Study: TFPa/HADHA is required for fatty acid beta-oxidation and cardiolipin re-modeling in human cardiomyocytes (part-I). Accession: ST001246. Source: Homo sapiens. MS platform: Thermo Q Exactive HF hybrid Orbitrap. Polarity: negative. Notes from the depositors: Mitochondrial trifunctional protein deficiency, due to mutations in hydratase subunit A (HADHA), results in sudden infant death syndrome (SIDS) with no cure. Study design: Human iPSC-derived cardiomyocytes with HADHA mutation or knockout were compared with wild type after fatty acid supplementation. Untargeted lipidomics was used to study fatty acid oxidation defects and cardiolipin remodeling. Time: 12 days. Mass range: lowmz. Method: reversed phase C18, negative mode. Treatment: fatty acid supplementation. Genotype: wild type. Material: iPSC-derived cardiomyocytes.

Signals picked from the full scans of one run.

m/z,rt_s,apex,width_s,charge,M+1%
111.0188,556,1.1e5,6,-,-
150.0008,556,1.1e5,5,-,-
239.0593,557,1.2e5,4,-,-
820.6427,557,1.4e5,7,-,-
212.9267,558,1.8e5,6,-,-
619.4625,558,1.2e5,5,-,-
166.9829,558,1.2e5,4,-,-
797.5953,558,1.1e5,3,-,-
394.2631,558,6.7e5,96,-,-
139.0060,558,5.1e5,17,-,-
158.9381,558,2.1e5,4,-,-
270.9751,558,1.4e5,19,-,-
141.0184,558,1.2e5,3,-,-
240.9784,559,1.4e5,7,-,-
795.5960,559,1.1e5,4,-,-
339.2330,559,1.1e5,3,-,-
395.2656,559,1.7e5,5,-,-
391.2591,559,1.1e5,23,-,-
335.0514,559,1.1e5,3,-,-
116.9274,561,9.7e5,2,-,-
212.1355,561,1.7e5,3,-,-
330.9638,561,1.0e5,2,-,-
919.6028,562,1.1e5,10,-,-
212.1284,563,6.6e5,5,-,-
203.0227,563,1.1e5,5,-,-
102.9556,563,1.6e5,31,-,-
218.0061,563,1.1e5,2,-,-
119.9458,563,4.8e5,47,-,-
107.0239,563,1.8e5,35,-,-
705.5541,563,1.2e5,3,-,-
394.2882,563,1.1e5,7,-,-
211.2276,564,1.6e5,12,-,-
212.0967,564,1.6e5,28,-,-
214.0650,564,1.1e5,5,-,-
117.0446,566,1.2e5,8,-,-
150.0008,566,1.1e5,3,-,-
359.1536,566,1.0e5,9,-,-
212.0195,567,7.7e5,12,1,10
469.2658,567,1.6e5,3,-,-
172.9934,567,1.2e5,5,-,-
105.0446,567,1.2e5,4,-,-
212.0511,568,1.3e5,3,-,-
212.1002,568,1.4e5,16,-,-
212.0557,569,2.5e5,4,-,-
395.2658,569,1.3e5,6,-,-
143.9903,570,2.9e5,47,-,-
481.3311,570,2.4e5,53,-,-
805.6241,570,1.6e5,2,-,-
140.9851,570,1.2e5,6,-,-
241.1080,570,1.0e5,2,-,-
212.0176,571,7.6e5,10,-,-
158.9381,571,2.0e5,4,-,-
212.9241,571,1.6e5,3,-,-
211.2297,571,1.6e5,4,-,-
132.0192,571,3.8e5,24,-,-
102.9556,573,1.9e5,21,-,-
212.1283,573,5.5e5,10,-,-
358.9950,573,1.7e5,16,-,-
211.2273,576,2.4e5,5,-,-
212.9248,576,2.3e5,3,-,-
273.9788,576,1.2e5,6,-,-
212.0591,576,3.7e5,32,-,-
277.0281,577,1.4e5,2,-,-
212.1337,577,5.9e5,2,1,8
102.9367,577,1.2e5,2,-,-
115.0753,578,1.2e5,4,-,-
215.8992,578,1.3e5,4,-,-
132.0192,580,3.8e5,107,-,-
767.6783,580,1.3e5,5,-,-
753.6624,580,1.2e5,3,-,-
212.1004,581,1.4e5,5,-,-
212.9257,581,2.2e5,2,-,-
211.2285,581,2.1e5,2,-,-
160.9786,581,1.2e5,5,-,-
119.9458,582,5.4e5,34,-,-
820.6444,582,1.3e5,3,-,-
139.0059,582,4.9e5,17,-,-
116.9197,582,2.4e5,5,-,-
805.6252,582,1.2e5,4,-,-
215.8967,583,1.3e5,14,-,-
208.3517,583,1.4e5,28,-,-
212.1306,584,7.9e5,19,-,-
508.3500,584,1.5e5,19,-,-
142.0192,584,5.4e5,116,-,-
117.9275,584,1.8e5,18,-,-
212.0162,585,7.1e5,10,-,-
212.0518,585,1.4e5,9,-,-
212.1270,586,3.0e5,3,-,-
212.0207,587,6.2e5,8,-,-
121.9429,587,1.9e5,55,-,-
123.0552,587,1.2e5,4,-,-
128.0341,587,1.1e5,10,-,-
212.1336,587,5.6e5,8,1,14
297.2436,587,1.1e5,5,-,-
202.9869,588,8.8e5,220,-,-
105.0446,588,1.3e5,19,-,-
145.0508,588,1.3e5,13,-,-
160.9786,588,1.5e5,9,-,-
122.0348,589,1.8e5,38,-,-
215.8996,590,1.3e5,13,-,-
